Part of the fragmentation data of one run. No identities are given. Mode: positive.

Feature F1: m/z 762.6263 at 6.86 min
125.000(4), 184.072(100), 185.075(52), 186.077(25), 760.131(8)

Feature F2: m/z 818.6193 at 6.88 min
184.073(100), 552.342(3), 759.517(4), 760.582(60)

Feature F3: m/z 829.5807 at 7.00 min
184.072(14), 506.358(11), 507.363(2), 526.326(11), 527.331(2), 545.300(1), 573.434(1), 627.530(3), 628.531(1), 677.447(1), 677.952(1), 687.437(5), 687.940(4), 688.270(1), 770.514(3), 790.483(1), 811.658(1), 829.571(100)

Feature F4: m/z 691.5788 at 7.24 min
147.118(4), 184.073(31), 213.162(3), 215.142(5), 223.051(20), 241.062(6), 243.174(6), 271.205(8), 279.115(34), 297.123(4), 301.142(4), 335.177(4), 343.091(5), 369.349(6), 387.290(3), 413.269(5), 605.311(11), 691.582(100)

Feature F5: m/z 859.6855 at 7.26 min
146.981(5), 654.552(10), 675.530(11), 676.534(75), 799.523(8), 800.527(100), 859.686(11)

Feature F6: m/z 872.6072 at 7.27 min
86.097(1), 146.980(1), 184.071(1), 546.353(1), 667.567(2), 676.538(1), 689.547(10), 800.523(1), 801.621(2), 812.541(1), 813.486(1), 813.538(11), 814.620(1), 834.588(1), 858.594(1), 872.612(100)

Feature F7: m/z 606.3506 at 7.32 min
215.143(19), 216.146(15), 223.052(40), 224.055(20), 241.063(12), 271.206(34), 272.209(49), 279.115(100), 280.118(88), 297.125(16), 298.128(14), 335.178(63), 336.181(83), 343.086(13), 344.089(10), 494.193(21), 550.256(37), 604.368(9)

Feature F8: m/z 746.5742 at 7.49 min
184.072(100), 605.548(58)

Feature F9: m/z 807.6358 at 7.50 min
184.073(3), 504.272(1), 504.345(18), 505.347(3), 506.358(16), 507.364(2), 605.550(7), 606.552(2), 624.568(17), 665.454(6), 665.953(3), 666.283(3), 666.463(2), 748.560(25), 767.485(2), 805.000(2), 805.490(1), 807.632(100)

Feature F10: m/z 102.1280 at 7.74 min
57.072(2), 58.068(8), 60.047(53), 60.083(35), 74.099(5), 102.129(100)

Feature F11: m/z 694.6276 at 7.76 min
283.263(2), 309.278(11), 311.293(15), 369.347(1), 579.532(25), 694.633(100)

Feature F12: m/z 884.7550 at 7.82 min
86.098(3), 198.089(4), 506.355(1), 649.513(2), 767.561(1), 810.672(1), 813.689(5), 821.654(1), 824.543(2), 824.607(3), 824.659(1), 825.545(1), 826.557(1), 826.624(2), 832.577(1), 854.602(2), 855.104(1), 884.756(100)

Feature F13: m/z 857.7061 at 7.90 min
86.097(5), 146.982(1), 184.074(1), 198.088(3), 630.622(1), 652.539(1), 652.598(14), 674.519(2), 754.545(1), 776.591(12), 786.635(10), 798.521(2), 798.554(1), 835.666(5), 854.939(1), 857.709(100)

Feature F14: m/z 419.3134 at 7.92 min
57.072(5), 71.090(17), 85.103(8), 109.097(7), 127.149(2), 149.022(76), 162.944(11), 167.033(8), 262.250(4), 275.164(15), 293.182(26), 410.306(29), 410.804(13), 419.310(100)

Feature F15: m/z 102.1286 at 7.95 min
57.072(2), 58.067(12), 60.046(49), 60.083(39), 72.082(1), 74.098(6), 102.128(100)

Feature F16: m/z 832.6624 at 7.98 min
146.981(1), 184.072(3), 604.604(1), 612.607(2), 626.584(8), 627.537(2), 630.619(2), 649.515(22), 750.577(6), 773.511(23), 773.561(1), 774.630(3), 792.559(1), 803.120(3), 803.625(1), 809.654(2), 829.886(1), 832.659(100)

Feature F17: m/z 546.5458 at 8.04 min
89.059(3), 133.085(5), 151.097(24), 280.297(1), 347.313(8), 487.279(6), 528.512(5), 529.378(24), 546.542(100)

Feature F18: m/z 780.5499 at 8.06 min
146.981(2), 184.072(4), 264.267(3), 278.280(1), 375.226(1), 575.503(3), 597.481(9), 600.603(2), 602.619(2), 618.614(2), 721.474(13), 721.506(3), 721.570(1), 743.555(3), 745.622(1), 780.549(100)

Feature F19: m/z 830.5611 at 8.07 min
184.071(20), 185.075(5), 186.078(3), 625.515(2), 647.497(8), 650.642(5), 668.650(18), 764.592(3), 765.587(3), 770.514(3), 771.494(17), 772.616(5), 774.530(2), 776.583(3), 823.667(7), 824.663(6), 825.670(5), 830.564(100)

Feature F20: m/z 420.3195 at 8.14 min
93.076(2), 118.920(4), 149.021(5), 162.946(17), 180.958(3), 184.073(5), 222.019(4), 264.267(11), 284.972(1), 288.198(2), 301.204(2), 313.002(5), 338.964(3), 403.142(2), 405.317(3), 411.311(21), 411.815(7), 420.319(100)

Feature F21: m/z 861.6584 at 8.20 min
184.072(1), 522.839(1), 640.595(3), 678.552(2), 678.612(4), 699.669(2), 764.590(7), 765.591(2), 780.559(1), 781.563(1), 802.116(2), 802.540(2), 802.610(8), 823.662(17), 824.666(6), 831.645(12), 832.147(12), 861.659(100)

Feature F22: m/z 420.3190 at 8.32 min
67.056(2), 69.075(1), 86.101(2), 118.922(2), 149.023(13), 162.946(20), 180.956(1), 184.071(3), 264.267(7), 288.196(5), 301.703(4), 313.008(9), 325.046(18), 338.966(3), 411.312(22), 411.813(17), 420.318(100)

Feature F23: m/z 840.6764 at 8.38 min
146.980(1), 162.955(1), 184.072(5), 635.593(2), 655.616(2), 656.621(2), 657.576(6), 657.623(7), 780.563(2), 780.612(4), 781.569(20), 781.615(18), 782.565(2), 837.952(1), 840.685(100)

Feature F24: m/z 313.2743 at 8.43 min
57.071(4), 57.079(2), 67.057(2), 69.074(2), 71.090(3), 81.072(2), 83.084(3), 85.104(5), 91.054(46), 109.101(2), 149.022(57), 205.085(12), 210.929(3), 239.236(2), 253.217(2), 257.242(10), 313.272(100)

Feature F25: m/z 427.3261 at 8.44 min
86.096(2), 104.108(2), 139.110(2), 162.945(14), 180.958(2), 184.071(3), 185.116(10), 222.020(3), 240.029(4), 264.266(13), 295.199(1), 315.253(4), 344.982(2), 406.335(2), 412.319(2), 418.320(23), 418.821(8), 427.325(100)

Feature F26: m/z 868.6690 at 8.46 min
184.073(9), 654.619(2), 680.626(2), 685.618(2), 751.528(2), 761.497(2), 778.605(2), 791.548(3), 808.690(2), 809.572(3), 809.612(3), 810.594(7), 810.651(1), 823.662(4), 837.674(4), 838.673(12), 839.159(6), 868.672(100)

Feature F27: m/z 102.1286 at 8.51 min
58.067(16), 60.047(54), 60.083(39), 72.082(3), 74.098(7), 102.128(100)

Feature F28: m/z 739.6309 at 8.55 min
59.061(7), 147.120(1), 282.277(1), 369.346(2), 370.353(1), 427.326(1), 556.503(6), 624.502(1), 680.498(12), 703.564(2), 739.628(100)

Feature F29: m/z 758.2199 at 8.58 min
147.065(2), 149.044(1), 184.072(5), 207.031(1), 221.083(4), 266.999(1), 281.050(16), 295.102(1), 299.061(3), 326.965(1), 341.017(7), 355.069(6), 359.027(1), 415.036(6), 429.088(9), 503.106(14), 741.198(1), 758.221(100)

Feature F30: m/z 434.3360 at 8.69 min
88.112(2), 162.945(15), 180.955(1), 184.071(2), 222.021(5), 247.255(2), 251.146(2), 264.267(3), 278.283(6), 286.891(2), 314.923(3), 322.206(2), 356.935(4), 373.964(2), 399.328(3), 425.329(21), 425.828(6), 434.333(100)

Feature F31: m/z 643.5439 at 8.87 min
147.115(2), 275.200(4), 341.301(9), 342.307(6), 369.349(25), 608.566(51), 643.542(100)

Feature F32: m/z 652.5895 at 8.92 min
264.266(6), 265.272(16), 266.274(5), 282.281(3), 284.281(5), 298.307(3), 311.297(5), 616.635(9), 617.621(4), 632.601(6), 634.640(92), 635.584(4), 635.627(3), 637.409(3), 652.590(100)

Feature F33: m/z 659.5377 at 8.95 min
264.266(2), 273.181(2), 291.191(6), 369.350(2), 534.774(1), 599.255(1), 627.601(2), 641.415(1), 641.623(1), 641.666(1), 659.535(100)

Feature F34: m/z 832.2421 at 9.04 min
147.064(1), 184.072(5), 207.031(1), 221.083(4), 266.998(1), 281.050(9), 299.061(2), 341.016(2), 355.068(25), 400.983(1), 415.036(3), 429.088(5), 503.106(4), 577.124(2), 649.516(5), 773.506(5), 815.210(1), 832.239(100)

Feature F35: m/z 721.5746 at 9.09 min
59.062(4), 59.069(1), 184.077(1), 325.215(1), 343.225(2), 347.285(1), 352.254(1), 397.272(9), 451.222(3), 580.539(4), 622.645(1), 704.690(1), 711.568(9), 721.576(100)

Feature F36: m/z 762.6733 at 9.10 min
100.112(9), 184.073(100), 185.076(4), 315.162(4), 333.176(6), 334.176(4), 702.524(5), 762.677(61)

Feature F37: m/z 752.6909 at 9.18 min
88.077(47), 88.112(100), 184.066(6), 365.149(14), 365.160(6), 366.153(19), 367.332(6), 369.348(51), 370.357(10), 653.634(5), 687.571(11), 711.568(8), 717.695(8), 734.640(11), 734.694(9), 734.731(11), 735.679(9), 750.206(6)

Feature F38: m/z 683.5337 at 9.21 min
315.191(29), 367.335(18), 368.338(26), 369.351(60), 370.353(100), 648.574(20), 680.619(32), 683.534(64)

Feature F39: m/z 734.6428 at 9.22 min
147.114(2), 175.147(1), 184.072(24), 243.210(2), 273.260(3), 369.350(30), 385.005(2), 641.629(4), 671.572(3), 673.594(2), 674.593(3), 674.644(1), 696.580(3), 699.641(3), 716.614(4), 716.639(10), 717.678(1), 734.642(100)

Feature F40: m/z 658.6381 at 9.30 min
360.351(16), 640.626(100), 658.643(71)

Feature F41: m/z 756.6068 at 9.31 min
184.072(2), 337.240(16), 355.251(5), 397.290(2), 416.306(1), 635.529(1), 696.584(32), 714.590(1), 756.605(100)

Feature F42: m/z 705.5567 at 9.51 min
184.073(4), 185.076(1), 321.239(2), 337.238(1), 370.351(1), 435.245(1), 525.892(2), 627.281(1), 627.638(2), 645.299(1), 645.330(1), 645.579(1), 645.656(1), 655.633(1), 663.660(1), 664.563(2), 689.584(2), 705.562(100)

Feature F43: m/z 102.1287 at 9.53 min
57.071(2), 58.067(23), 60.047(32), 60.083(49), 72.082(4), 73.092(1), 74.097(12), 102.129(100)

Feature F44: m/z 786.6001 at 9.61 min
184.072(21), 786.599(100)

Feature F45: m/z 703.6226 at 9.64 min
149.024(1), 184.072(34), 643.380(1), 668.661(1), 671.630(3), 685.558(2), 685.680(3), 703.616(100)

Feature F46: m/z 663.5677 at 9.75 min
295.224(9), 369.354(1), 383.138(1), 439.200(2), 495.264(11), 525.892(1), 526.897(1), 543.921(2), 551.326(9), 607.393(10), 631.637(1), 663.568(100)

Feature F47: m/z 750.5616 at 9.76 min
88.112(11), 371.360(1), 462.302(1), 463.293(1), 481.304(1), 551.326(1), 690.530(1), 715.573(1), 732.720(1), 733.593(1), 733.611(1), 733.709(3), 733.746(3), 748.204(1), 750.557(100)

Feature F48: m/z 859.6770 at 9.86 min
184.072(2), 557.453(1), 560.477(1), 599.497(1), 603.257(1), 619.471(1), 675.519(1), 676.532(3), 781.563(1), 781.628(1), 799.486(1), 799.545(1), 799.579(1), 799.621(1), 800.528(3), 817.635(1), 859.677(100)

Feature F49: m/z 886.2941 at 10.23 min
564.505(9), 565.510(6), 567.528(4), 580.824(6), 581.833(55), 582.835(5), 587.498(7), 589.518(7), 591.531(4), 599.501(6), 601.511(8), 603.524(4), 613.510(3), 613.891(27), 627.527(5), 629.548(4), 869.748(9), 886.290(100)

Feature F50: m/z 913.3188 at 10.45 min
591.534(2), 592.535(3), 601.516(2), 603.531(2), 607.853(3), 608.858(29), 609.864(34), 610.870(28), 611.876(18), 612.882(11), 613.888(5), 626.522(1), 896.773(2), 913.319(100)

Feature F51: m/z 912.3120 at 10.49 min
287.234(3), 565.518(4), 591.531(41), 593.545(6), 603.531(7), 607.852(22), 608.857(23), 609.865(24), 610.870(15), 611.505(3), 611.876(11), 612.883(7), 613.516(8), 625.516(12), 627.533(3), 894.862(5), 895.772(10), 912.313(100)

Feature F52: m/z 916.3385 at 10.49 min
610.873(4), 611.878(43), 612.885(43), 613.891(15), 614.895(2), 916.338(100)

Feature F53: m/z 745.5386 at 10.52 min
147.117(1), 161.131(2), 184.072(3), 317.177(30), 335.186(2), 369.350(15), 377.199(5), 727.739(2), 745.542(100)

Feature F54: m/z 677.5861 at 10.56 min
147.117(1), 307.287(1), 308.249(1), 309.181(3), 309.238(19), 369.349(4), 370.349(2), 579.533(1), 590.431(1), 642.640(1), 645.681(1), 677.581(100)

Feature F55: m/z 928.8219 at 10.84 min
203.179(2), 269.226(2), 287.236(4), 341.306(3), 605.549(3), 607.563(25), 627.532(14), 629.547(1), 911.801(6), 928.829(100)

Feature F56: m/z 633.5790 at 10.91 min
123.117(1), 135.116(1), 252.266(1), 253.272(1), 264.267(13), 265.003(1), 265.270(10), 282.277(2), 283.279(2), 368.384(1), 603.622(1), 615.624(3), 631.527(1), 631.594(1), 633.577(100)

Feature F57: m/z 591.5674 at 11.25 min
57.071(1), 71.088(1), 83.089(1), 85.102(1), 97.102(1), 111.119(1), 589.664(2), 591.567(100)

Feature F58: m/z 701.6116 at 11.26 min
184.072(1), 291.285(1), 292.291(1), 333.203(3), 333.275(3), 369.349(1), 370.355(1), 563.445(1), 581.542(1), 603.528(1), 660.631(11), 678.640(1), 683.731(1), 699.349(1), 701.617(100)

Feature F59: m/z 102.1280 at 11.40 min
57.072(3), 58.068(32), 60.047(37), 60.084(51), 72.082(4), 74.099(16), 102.129(100)

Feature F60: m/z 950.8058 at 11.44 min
537.475(1), 564.501(1), 579.524(1), 621.580(1), 635.594(1), 649.608(1), 650.614(1), 651.619(1), 667.547(1), 668.544(3), 669.557(6), 670.561(15), 676.633(1), 677.635(1), 678.650(1), 891.222(1), 947.757(1), 950.800(100)

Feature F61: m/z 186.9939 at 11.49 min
55.059(5), 85.947(6), 104.993(100), 105.032(3), 127.956(37), 145.097(13), 169.965(39), 170.081(6), 186.993(27)

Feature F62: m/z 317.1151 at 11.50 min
88.111(3), 98.975(4), 105.073(5), 128.956(10), 140.960(4), 165.132(3), 175.105(1), 256.960(39), 258.254(4), 271.214(5), 274.977(14), 282.247(4), 298.892(2), 298.937(8), 299.159(13), 300.267(6), 317.115(100)

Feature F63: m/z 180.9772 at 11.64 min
61.067(27), 98.976(100), 103.114(10), 105.034(8), 121.014(7), 121.097(7), 121.121(27), 123.045(13), 123.078(9), 138.969(10), 139.924(17), 139.967(11), 140.000(23), 140.104(6), 152.064(6), 158.011(8), 164.131(7), 180.978(16)

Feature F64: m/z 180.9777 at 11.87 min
54.988(5), 61.067(26), 71.952(8), 98.975(100), 105.034(5), 121.122(22), 122.980(5), 123.041(5), 123.079(14), 135.080(6), 138.970(11), 139.080(7), 139.923(14), 139.968(7), 140.001(27), 150.985(7), 152.061(5), 180.977(27)

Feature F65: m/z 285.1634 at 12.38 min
88.112(2), 155.030(19), 165.003(26), 173.041(6), 181.013(3), 183.014(4), 183.952(3), 199.023(2), 202.971(2), 203.063(2), 203.102(2), 225.053(4), 225.090(4), 226.993(5), 229.103(16), 251.967(2), 267.193(3), 285.166(100)

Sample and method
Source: Ovis aries
Dose: medium
Material: plasma
Treatment: gestational BPA
Data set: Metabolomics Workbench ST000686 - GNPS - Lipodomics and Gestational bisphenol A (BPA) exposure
